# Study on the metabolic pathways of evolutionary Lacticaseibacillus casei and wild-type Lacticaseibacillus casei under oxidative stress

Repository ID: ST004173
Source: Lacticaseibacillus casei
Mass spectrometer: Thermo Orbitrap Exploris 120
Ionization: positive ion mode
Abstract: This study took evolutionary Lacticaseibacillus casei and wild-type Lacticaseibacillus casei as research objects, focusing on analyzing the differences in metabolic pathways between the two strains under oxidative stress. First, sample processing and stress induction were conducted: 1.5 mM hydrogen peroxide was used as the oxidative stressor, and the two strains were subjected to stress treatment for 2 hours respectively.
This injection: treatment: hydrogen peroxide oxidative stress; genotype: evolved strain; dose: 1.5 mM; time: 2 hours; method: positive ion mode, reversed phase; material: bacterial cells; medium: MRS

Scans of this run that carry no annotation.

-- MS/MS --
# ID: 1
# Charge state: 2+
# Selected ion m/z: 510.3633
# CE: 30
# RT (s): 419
#mz;Relative
109.101;22
123.117;12
131.070;9
133.086;100
177.112;34
245.226;11
263.238;7
307.263;85
308.267;12
741.381;7

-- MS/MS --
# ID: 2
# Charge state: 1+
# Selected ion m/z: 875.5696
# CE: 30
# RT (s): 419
#mz;Relative
874.557;1
875.121;1
875.211;1
875.569;100
876.018;1

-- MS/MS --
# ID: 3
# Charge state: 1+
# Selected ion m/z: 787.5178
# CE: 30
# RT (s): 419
#mz;Relative
124.087;2
125.071;1
184.073;7
787.516;100

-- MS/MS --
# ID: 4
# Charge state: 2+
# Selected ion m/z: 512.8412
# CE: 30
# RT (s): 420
#mz;Relative
109.101;13
133.086;28
307.263;34
311.294;42
701.393;100
702.397;25
745.419;87
746.423;22
1007.648;30
1008.652;12

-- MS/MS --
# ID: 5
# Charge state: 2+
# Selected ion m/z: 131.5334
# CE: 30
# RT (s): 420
#mz;Relative
78.999;10
86.096;42
88.004;13
90.507;66
91.505;8
99.512;50
111.020;100
111.522;9
112.018;14
131.533;11

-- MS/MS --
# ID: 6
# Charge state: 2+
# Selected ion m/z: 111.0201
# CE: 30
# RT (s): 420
#mz;Relative
69.994;7
78.999;44
83.997;11
88.004;23
90.507;100
91.505;10
99.512;54
111.020;66
115.964;11
138.980;7

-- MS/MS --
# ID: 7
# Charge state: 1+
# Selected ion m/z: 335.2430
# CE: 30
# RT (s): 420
#mz;Relative
81.070;79
83.085;69
95.085;85
109.101;52
205.108;75
206.106;100
209.830;50
221.101;66
222.102;81
247.135;50

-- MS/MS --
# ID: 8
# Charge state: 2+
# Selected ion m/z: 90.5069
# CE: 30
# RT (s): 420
#mz;Relative
44.049;100
72.081;3

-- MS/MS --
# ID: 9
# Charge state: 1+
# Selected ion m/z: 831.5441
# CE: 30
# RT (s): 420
#mz;Relative
184.073;1
831.542;100

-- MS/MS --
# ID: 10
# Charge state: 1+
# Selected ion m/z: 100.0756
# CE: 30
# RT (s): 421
#mz;Relative
59.060;4
100.076;100

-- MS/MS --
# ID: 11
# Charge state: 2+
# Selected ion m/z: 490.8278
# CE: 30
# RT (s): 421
#mz;Relative
109.101;11
133.086;8
307.263;28
657.367;84
658.370;19
701.393;100
702.396;26
787.519;6
963.622;49
964.626;23

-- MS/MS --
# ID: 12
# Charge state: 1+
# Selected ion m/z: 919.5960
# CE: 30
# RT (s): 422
#mz;Relative
311.294;3
312.297;1
919.595;100

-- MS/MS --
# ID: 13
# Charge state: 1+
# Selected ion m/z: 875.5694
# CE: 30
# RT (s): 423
#mz;Relative
875.122;1
875.211;1
875.568;100
876.018;1

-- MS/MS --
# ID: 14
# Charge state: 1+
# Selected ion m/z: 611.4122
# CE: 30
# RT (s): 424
#mz;Relative
67.936;5
73.047;4
204.101;2
221.084;2
285.009;2
286.010;2
355.069;4
356.070;5
357.068;2
611.413;100

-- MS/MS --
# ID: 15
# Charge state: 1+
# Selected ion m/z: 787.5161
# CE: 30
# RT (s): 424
#mz;Relative
124.087;3
125.071;1
184.073;8
787.516;100

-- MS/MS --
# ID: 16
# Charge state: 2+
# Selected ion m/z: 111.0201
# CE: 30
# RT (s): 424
#mz;Relative
69.994;7
78.999;42
83.997;13
88.004;23
90.507;100
91.505;9
99.512;54
111.020;65
115.964;10
138.980;8

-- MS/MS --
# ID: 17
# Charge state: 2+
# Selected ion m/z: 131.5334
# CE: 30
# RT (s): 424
#mz;Relative
78.999;11
86.096;36
88.004;13
90.507;73
91.505;9
99.512;56
111.020;100
111.522;8
112.018;12
131.533;13

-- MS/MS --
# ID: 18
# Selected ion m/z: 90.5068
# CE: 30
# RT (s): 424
#mz;Relative
44.049;100
51.203;3

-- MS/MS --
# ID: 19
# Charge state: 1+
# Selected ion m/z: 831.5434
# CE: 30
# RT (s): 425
#mz;Relative
831.126;1
831.542;100
831.870;1
831.957;1

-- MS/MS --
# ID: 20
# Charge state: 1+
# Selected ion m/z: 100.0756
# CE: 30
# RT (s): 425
#mz;Relative
59.060;5
100.076;100

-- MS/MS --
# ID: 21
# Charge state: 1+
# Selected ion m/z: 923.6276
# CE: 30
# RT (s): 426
#mz;Relative
102.627;5
923.626;100

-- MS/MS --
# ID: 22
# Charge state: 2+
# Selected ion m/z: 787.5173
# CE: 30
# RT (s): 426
#mz;Relative
184.073;8
789.523;100
790.527;4

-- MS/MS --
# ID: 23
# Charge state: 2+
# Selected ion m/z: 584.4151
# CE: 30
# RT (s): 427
#mz;Relative
133.086;18
161.132;22
177.112;7
229.195;10
257.226;100
258.230;4
283.175;4
329.247;71
330.251;3
829.436;3

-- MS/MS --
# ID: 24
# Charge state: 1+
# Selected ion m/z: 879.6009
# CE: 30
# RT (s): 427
#mz;Relative
879.149;1
879.240;1
879.600;100
879.960;1
880.051;1

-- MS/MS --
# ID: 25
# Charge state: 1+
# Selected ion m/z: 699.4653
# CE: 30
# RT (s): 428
#mz;Relative
699.145;1
699.211;1
699.465;100
699.713;1
699.785;1

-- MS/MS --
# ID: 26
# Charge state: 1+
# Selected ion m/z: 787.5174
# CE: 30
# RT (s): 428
#mz;Relative
124.087;1
184.073;2
787.517;100

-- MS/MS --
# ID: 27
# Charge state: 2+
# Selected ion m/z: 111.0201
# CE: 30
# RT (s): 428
#mz;Relative
69.994;7
78.999;42
83.997;15
88.004;21
90.507;100
91.505;7
99.512;50
111.020;55
115.964;10
138.980;7

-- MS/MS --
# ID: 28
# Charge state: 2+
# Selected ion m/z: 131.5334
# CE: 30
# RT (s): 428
#mz;Relative
78.999;12
86.096;33
88.004;13
90.507;82
91.505;10
99.512;57
111.020;100
111.522;8
112.018;12
131.533;12

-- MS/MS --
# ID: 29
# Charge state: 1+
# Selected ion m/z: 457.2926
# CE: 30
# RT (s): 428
#mz;Relative
81.070;1
89.059;1
95.085;1
307.263;4
457.289;100

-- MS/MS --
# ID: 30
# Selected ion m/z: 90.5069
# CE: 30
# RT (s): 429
#mz;Relative
44.049;100
45.053;3
72.081;6

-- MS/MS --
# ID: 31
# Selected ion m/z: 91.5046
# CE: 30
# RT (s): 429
#mz;Relative
44.049;100
51.905;78

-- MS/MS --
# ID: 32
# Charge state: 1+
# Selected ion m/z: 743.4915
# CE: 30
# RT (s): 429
#mz;Relative
82.611;5
743.491;100

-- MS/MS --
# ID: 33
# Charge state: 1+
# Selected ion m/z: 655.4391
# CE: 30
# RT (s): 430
#mz;Relative
655.148;1
655.207;1
655.438;100
655.670;1
655.727;1

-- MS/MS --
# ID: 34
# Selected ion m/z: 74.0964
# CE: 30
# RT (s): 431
#mz;Relative
46.065;4
74.096;100

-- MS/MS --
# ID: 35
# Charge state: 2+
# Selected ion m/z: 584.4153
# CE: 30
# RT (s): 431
#mz;Relative
133.086;24
161.132;22
177.112;9
215.180;4
229.195;6
257.226;100
258.230;4
283.175;4
283.263;5
329.247;72

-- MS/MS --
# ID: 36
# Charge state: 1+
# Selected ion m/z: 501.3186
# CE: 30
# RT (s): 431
#mz;Relative
307.263;1
501.316;100

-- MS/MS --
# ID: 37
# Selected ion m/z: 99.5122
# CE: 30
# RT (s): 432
#mz;Relative
58.029;100
69.033;95
82.065;50
83.085;95

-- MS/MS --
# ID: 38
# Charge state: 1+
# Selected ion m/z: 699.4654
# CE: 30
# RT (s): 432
#mz;Relative
282.278;1
699.465;100

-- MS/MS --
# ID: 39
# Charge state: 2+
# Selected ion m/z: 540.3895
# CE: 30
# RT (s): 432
#mz;Relative
133.086;32
161.132;20
177.112;9
215.179;5
229.195;5
257.226;100
307.263;5
327.201;7
329.247;65
755.399;4

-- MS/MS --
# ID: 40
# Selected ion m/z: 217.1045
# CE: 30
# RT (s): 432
#mz;Relative
91.900;1
217.104;100

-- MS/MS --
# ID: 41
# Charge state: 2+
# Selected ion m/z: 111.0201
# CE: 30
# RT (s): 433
#mz;Relative
69.994;7
78.999;40
83.997;13
88.004;22
90.507;100
91.505;10
99.512;52
111.020;58
115.964;11
138.980;8

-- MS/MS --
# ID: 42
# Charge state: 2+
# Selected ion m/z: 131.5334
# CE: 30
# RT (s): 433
#mz;Relative
78.999;14
86.096;27
88.004;13
90.507;86
91.505;11
99.512;59
111.020;100
111.522;9
112.018;13
131.533;12

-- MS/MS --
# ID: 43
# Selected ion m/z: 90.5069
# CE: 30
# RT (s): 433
#mz;Relative
44.049;100
72.081;10

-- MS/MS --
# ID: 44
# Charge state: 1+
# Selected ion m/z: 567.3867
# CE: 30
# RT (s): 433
#mz;Relative
63.044;5
567.386;100

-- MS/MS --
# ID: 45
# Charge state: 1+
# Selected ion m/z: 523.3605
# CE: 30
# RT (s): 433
#mz;Relative
257.226;1
523.360;100

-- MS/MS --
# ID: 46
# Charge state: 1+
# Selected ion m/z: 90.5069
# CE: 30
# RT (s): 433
#mz;Relative
45.053;100
51.042;65
75.084;64

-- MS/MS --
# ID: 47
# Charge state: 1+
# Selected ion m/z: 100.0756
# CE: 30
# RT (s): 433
#mz;Relative
59.060;4
100.076;100

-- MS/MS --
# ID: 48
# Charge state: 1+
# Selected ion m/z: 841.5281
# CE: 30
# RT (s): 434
#mz;Relative
89.060;2
95.085;1
133.086;2
184.073;1
307.263;2
308.266;1
561.286;1
841.527;100

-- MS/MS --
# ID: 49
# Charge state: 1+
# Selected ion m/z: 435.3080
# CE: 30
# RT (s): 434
#mz;Relative
89.059;1
133.085;1
257.226;1
435.308;100

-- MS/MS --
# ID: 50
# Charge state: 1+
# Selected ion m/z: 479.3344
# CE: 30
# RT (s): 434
#mz;Relative
257.226;1
479.334;100

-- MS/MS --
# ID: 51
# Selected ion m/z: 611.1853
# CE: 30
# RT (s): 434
#mz;Relative
67.936;84
73.047;71
204.102;48
221.084;43
222.085;23
285.009;38
286.010;23
355.070;84
356.070;100
592.569;25

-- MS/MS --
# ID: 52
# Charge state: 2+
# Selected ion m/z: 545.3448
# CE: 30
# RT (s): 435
#mz;Relative
133.085;1
307.263;7
545.339;100
785.420;1
1066.692;1
1067.668;1

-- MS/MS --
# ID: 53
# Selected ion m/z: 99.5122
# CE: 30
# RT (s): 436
#mz;Relative
55.054;100
58.029;82
69.034;58
72.081;78

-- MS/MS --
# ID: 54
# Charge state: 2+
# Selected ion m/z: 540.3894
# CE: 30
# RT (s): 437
#mz;Relative
119.086;3
133.086;20
161.132;15
177.112;5
229.195;31
257.226;100
258.229;4
327.200;3
329.247;71

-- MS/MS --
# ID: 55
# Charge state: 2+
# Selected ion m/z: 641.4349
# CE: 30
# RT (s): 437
#mz;Relative
133.086;26
155.070;5
177.112;7
264.268;4
282.280;5
300.290;5
309.279;100
310.282;17
622.613;12
623.617;8

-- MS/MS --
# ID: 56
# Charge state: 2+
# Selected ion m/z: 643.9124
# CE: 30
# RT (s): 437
#mz;Relative
309.279;100
310.283;15
785.413;7
829.439;7
961.516;77
962.519;29
1005.570;15
1049.659;12
1093.683;9
1137.713;7

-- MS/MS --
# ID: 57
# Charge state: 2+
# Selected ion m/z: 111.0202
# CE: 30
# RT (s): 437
#mz;Relative
69.994;6
78.999;42
83.997;17
88.004;19
90.507;100
91.505;8
99.512;49
111.020;56
115.964;13
138.980;7

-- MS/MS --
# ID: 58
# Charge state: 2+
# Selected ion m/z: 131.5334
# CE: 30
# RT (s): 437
#mz;Relative
78.999;16
86.096;14
88.004;12
90.507;100
91.505;12
99.512;59
111.020;95
111.522;9
112.018;10
131.533;8

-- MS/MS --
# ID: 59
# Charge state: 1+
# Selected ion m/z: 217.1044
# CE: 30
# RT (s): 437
#mz;Relative
135.927;1
217.104;100

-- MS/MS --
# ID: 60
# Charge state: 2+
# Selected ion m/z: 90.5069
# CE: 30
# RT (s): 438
#mz;Relative
44.049;100
48.147;12
58.963;12
78.999;13
79.928;12
97.842;13
102.337;13
128.981;11
159.437;12

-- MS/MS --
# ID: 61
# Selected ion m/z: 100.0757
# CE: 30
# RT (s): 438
#mz;Relative
59.060;3
100.076;100

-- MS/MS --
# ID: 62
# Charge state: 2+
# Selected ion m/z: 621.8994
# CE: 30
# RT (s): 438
#mz;Relative
133.086;9
309.279;100
310.282;16
785.414;9
917.490;92
918.495;28
961.520;18
1005.632;12
1049.661;12
1093.687;8

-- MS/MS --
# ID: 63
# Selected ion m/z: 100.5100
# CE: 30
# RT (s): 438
#mz;Relative
59.060;100
60.044;13

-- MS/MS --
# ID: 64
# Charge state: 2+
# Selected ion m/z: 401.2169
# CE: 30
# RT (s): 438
#mz;Relative
139.988;11
352.678;100
353.180;36
353.677;8
373.192;39
373.694;14
374.191;4
459.265;4
647.423;9
648.286;4

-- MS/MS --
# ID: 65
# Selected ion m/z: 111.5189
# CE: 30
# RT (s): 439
#mz;Relative
42.034;25
69.994;11
78.999;100
79.997;38
83.997;40
84.994;17
88.004;42
89.002;16
91.009;10
98.000;14

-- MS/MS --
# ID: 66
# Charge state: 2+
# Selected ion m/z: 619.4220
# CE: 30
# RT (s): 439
#mz;Relative
133.086;26
155.070;6
177.112;6
309.279;100
310.282;20
527.481;4
601.451;8

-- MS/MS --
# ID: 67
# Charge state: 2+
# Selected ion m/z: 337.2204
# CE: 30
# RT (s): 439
#mz;Relative
81.070;100
82.078;15
83.086;30
93.069;13
95.086;69
97.101;22
109.101;39
121.101;18
123.117;24
213.149;14

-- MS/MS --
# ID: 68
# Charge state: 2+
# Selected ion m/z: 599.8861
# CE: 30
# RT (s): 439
#mz;Relative
133.101;14
135.117;16
263.237;16
309.279;100
310.282;18
543.477;16
873.464;100
874.465;30
917.489;24
1005.634;13

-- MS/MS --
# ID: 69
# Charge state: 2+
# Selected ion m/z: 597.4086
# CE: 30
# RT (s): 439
#mz;Relative
131.071;3
133.086;24
155.071;6
177.112;6
309.279;100
310.282;15

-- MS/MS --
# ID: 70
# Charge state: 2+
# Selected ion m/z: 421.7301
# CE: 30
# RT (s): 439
#mz;Relative
139.988;11
352.678;100
353.180;41
353.678;6
373.192;37
373.694;14
647.422;10
648.289;3
648.429;4

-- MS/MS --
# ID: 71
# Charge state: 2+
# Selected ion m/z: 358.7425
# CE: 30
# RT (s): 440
#mz;Relative
81.070;100
83.086;75
95.085;89
97.101;45
109.101;40
117.960;36
227.165;36
241.180;43
337.274;32
338.174;54

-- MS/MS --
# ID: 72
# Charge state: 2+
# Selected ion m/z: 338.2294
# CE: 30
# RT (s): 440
#mz;Relative
81.070;100
82.078;18
83.086;47
95.086;78
97.101;28
109.101;33
135.117;20
227.164;25
241.180;27
340.170;19

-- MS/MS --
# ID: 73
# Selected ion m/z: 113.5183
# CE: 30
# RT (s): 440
#mz;Relative
42.034;22
71.990;9
80.995;100
81.995;20
85.993;25
86.993;7
90.001;62
91.000;15
93.005;11
99.996;11

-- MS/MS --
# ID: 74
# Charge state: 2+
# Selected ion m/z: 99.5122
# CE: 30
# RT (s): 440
#mz;Relative
100.076;100
100.112;6

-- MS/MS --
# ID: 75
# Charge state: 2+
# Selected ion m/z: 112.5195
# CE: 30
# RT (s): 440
#mz;Relative
79.997;39
84.994;20
89.002;20
91.505;100
92.006;9
92.503;14
100.510;44
101.509;8
117.959;12
140.975;8

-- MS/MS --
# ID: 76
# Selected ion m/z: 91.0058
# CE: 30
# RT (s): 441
#mz;Relative
72.102;84
79.997;100
88.004;74

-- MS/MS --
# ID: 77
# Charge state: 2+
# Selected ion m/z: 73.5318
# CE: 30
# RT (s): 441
#mz;Relative
46.065;100
51.057;14
56.049;19
62.024;23
71.029;32
73.532;36
94.045;15
100.112;30
117.139;19

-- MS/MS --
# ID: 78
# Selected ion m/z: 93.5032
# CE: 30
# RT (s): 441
#mz;Relative
42.034;5
53.018;13
62.024;100
67.022;12
71.029;72
82.014;11

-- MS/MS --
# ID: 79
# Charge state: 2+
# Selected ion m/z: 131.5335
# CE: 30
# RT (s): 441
#mz;Relative
69.994;5
78.999;15
83.997;5
88.004;6
90.507;100
91.009;6
91.505;11
99.512;45
111.020;54
112.018;6

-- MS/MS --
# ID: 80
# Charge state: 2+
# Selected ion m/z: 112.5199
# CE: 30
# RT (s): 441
#mz;Relative
79.997;45
80.995;7
84.994;19
89.002;19
91.505;100
92.006;11
92.503;14
100.510;48
112.519;8
117.959;12

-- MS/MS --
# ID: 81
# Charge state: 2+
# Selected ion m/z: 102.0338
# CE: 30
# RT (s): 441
#mz;Relative
49.499;8
56.965;10
61.007;100
70.013;98
70.515;4
79.018;26
81.521;92
82.023;5
90.526;23
102.034;25

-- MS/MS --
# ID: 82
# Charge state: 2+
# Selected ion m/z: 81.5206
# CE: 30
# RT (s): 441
#mz;Relative
42.034;15
49.499;40
56.965;32
58.505;19
61.007;69
70.013;100
79.018;20
81.521;69
90.526;21
102.034;18

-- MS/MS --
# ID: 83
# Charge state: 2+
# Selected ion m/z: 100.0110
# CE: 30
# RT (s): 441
#mz;Relative
59.060;100
82.816;35
96.773;38
102.233;36

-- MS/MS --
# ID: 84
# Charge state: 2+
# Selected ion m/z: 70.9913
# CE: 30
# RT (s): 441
#mz;Relative
63.011;98
97.649;91
99.664;95
117.462;100

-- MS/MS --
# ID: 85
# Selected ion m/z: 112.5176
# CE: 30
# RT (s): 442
#mz;Relative
42.034;24
70.991;11
79.997;100
80.995;15
84.994;41
89.002;46
90.001;8
92.006;17
98.998;15
101.011;8

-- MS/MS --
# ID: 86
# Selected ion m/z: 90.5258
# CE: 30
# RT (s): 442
#mz;Relative
78.999;61
88.004;100

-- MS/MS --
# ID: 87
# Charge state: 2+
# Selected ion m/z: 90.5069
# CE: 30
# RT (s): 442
#mz;Relative
42.275;51
44.049;68
58.748;52
64.500;54
78.999;100
79.498;77
88.005;87
93.906;50
119.613;54
167.053;62

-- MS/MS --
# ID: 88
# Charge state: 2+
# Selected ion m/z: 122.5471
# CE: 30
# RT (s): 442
#mz;Relative
56.965;3
61.007;62
70.013;81
79.018;28
81.520;100
82.022;6
90.526;33
102.034;44
102.536;3
122.547;4

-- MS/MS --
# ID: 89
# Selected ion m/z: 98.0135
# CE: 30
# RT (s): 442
#mz;Relative
56.965;100
70.065;4

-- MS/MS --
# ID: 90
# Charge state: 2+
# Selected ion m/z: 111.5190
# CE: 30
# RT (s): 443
#mz;Relative
78.999;48
79.997;18
83.997;19
88.004;20
90.507;100
91.006;11
91.505;41
99.512;49
100.510;20
115.964;13

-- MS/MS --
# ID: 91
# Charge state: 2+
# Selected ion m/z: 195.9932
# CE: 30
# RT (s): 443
#mz;Relative
92.966;52
110.977;34
113.940;47
125.964;37
126.972;40
131.951;25
154.967;100
172.977;25
178.991;45
195.993;29

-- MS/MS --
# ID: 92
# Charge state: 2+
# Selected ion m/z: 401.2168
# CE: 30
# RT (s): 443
#mz;Relative
139.988;10
352.678;100
353.180;39
353.677;11
373.192;37
373.693;16
459.265;3
647.421;9
648.286;4
648.424;3

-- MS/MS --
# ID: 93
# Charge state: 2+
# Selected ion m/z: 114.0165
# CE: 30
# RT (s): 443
#mz;Relative
80.995;10
81.995;54
91.001;39
92.503;11
93.005;17
93.503;100
102.010;11
102.508;61
114.017;69
121.957;13

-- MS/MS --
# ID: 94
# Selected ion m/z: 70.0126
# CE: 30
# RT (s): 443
#mz;Relative
45.856;81
46.203;86
48.961;97
51.952;93
59.353;100

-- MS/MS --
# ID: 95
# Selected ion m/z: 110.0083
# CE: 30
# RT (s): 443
#mz;Relative
42.034;30
69.994;13
77.998;12
78.999;100
83.997;24
87.004;5
88.004;63
89.008;42
98.013;11

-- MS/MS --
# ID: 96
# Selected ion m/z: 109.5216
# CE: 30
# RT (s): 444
#mz;Relative
42.034;24
68.993;10
77.999;48
82.996;7
87.004;22
89.008;100
98.014;30

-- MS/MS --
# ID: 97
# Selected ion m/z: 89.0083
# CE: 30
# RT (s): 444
#mz;Relative
42.034;23
44.049;20
46.065;27
72.045;48
72.080;19
77.999;34
87.004;22
89.008;100

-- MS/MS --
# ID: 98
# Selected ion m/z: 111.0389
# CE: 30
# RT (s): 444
#mz;Relative
42.034;19
69.994;13
78.999;100
79.997;7
83.997;43
88.004;52
89.002;5
91.006;18
98.000;14
100.011;10

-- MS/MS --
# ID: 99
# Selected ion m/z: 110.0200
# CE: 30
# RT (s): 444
#mz;Relative
42.034;39
69.994;13
77.999;43
78.999;100
83.997;20
87.004;18
88.004;77
89.008;58
98.013;16
110.020;27

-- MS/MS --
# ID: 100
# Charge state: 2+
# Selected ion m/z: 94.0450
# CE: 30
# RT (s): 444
#mz;Relative
53.018;7
62.024;57
71.029;57
71.530;9
73.532;96
74.033;15
81.996;10
82.537;87
83.038;15
94.045;100
